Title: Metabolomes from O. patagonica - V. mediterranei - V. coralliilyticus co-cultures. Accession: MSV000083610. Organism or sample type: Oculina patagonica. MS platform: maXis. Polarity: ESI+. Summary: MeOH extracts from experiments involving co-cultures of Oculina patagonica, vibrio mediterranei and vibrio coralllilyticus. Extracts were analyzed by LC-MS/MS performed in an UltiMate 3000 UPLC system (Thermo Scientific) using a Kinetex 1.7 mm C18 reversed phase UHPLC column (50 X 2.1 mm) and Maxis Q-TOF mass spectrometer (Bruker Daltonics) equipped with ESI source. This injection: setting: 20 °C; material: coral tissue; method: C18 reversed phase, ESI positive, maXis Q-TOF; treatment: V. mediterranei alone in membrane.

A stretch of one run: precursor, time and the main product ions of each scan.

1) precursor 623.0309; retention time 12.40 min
206.971|7
269.940|11
309.950|7
331.964|15
351.963|9
371.965|8
391.984|10
393.977|25
395.972|9
415.966|23
455.988|25
457.970|12
475.993|25
477.993|41
540.007|86
541.011|15
558.012|23
623.034|100

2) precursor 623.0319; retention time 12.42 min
186.961|7
329.959|8
331.951|9
351.962|8
371.964|7
393.966|34
413.981|22
414.988|7
415.971|11
455.986|23
457.978|6
475.995|30
477.988|28
540.003|100
541.006|9
558.012|43
602.017|6
623.033|77

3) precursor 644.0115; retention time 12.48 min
152.935|14
157.161|12
174.900|13
201.082|14
232.938|12
248.905|19
266.911|15
282.885|15
305.062|12
315.887|13
350.841|12
368.922|13
373.782|19
424.993|13
452.074|16
538.996|13
616.130|12
644.007|100

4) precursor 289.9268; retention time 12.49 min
114.957|14
129.864|15
150.935|14
154.897|15
156.894|20
172.862|100
174.902|15
190.870|33
200.872|25
201.872|15
204.860|16
208.847|22
210.919|41
212.923|19
220.900|16
226.893|33
228.930|23
246.045|18

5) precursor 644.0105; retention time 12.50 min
208.978|19
214.920|33
256.929|14
268.962|18
282.889|13
290.792|15
297.881|15
305.832|14
349.731|18
351.859|13
385.722|18
464.725|13
467.305|14
469.799|15
514.763|14
520.019|13
538.654|13
644.008|100

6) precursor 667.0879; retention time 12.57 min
540.001|10
622.028|100
623.030|13

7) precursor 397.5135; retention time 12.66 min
115.959|100
133.965|61
147.955|23
151.968|26
187.966|21
211.901|21
221.852|22
271.034|19
290.916|23
296.966|25
298.976|23
308.976|20
315.686|19
317.976|24
326.994|24
366.993|19
373.964|26
395.964|22

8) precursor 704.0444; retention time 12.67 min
156.862|15
216.118|15
230.889|12
254.932|12
314.947|12
320.812|13
332.954|13
350.827|16
373.871|14
440.287|20
467.753|16
497.497|21
619.055|12
622.034|23
643.629|13
644.004|100
645.008|38
679.976|13

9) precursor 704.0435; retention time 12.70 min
230.900|13
267.914|13
332.837|12
336.858|10
362.876|10
453.284|16
492.834|13
535.376|13
541.684|11
542.784|11
552.668|10
577.627|13
578.375|14
602.618|10
644.016|100
646.026|21
695.986|10
696.145|11

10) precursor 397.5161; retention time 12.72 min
115.958|100
131.977|71
133.969|30
157.970|52
177.975|29
191.014|23
254.936|27
265.930|26
277.965|53
280.935|30
287.000|25
288.925|24
297.921|30
298.978|32
312.912|25
338.983|33
355.965|28
373.968|31

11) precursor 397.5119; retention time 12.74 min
97.990|12
113.971|11
115.957|100
133.970|25
150.986|15
186.906|11
193.010|11
274.886|12
277.964|11
285.170|15
287.975|13
291.947|13
317.990|12
318.986|12
331.209|13
336.987|13
337.986|16
373.958|14

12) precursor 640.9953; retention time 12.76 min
287.930|56
334.847|68
353.978|71
358.836|65
375.833|53
412.868|48
422.720|63
426.859|69
450.472|84
470.869|100
475.699|42
494.719|51
498.967|75
507.906|47
530.018|48
539.696|57
545.186|61
577.928|39
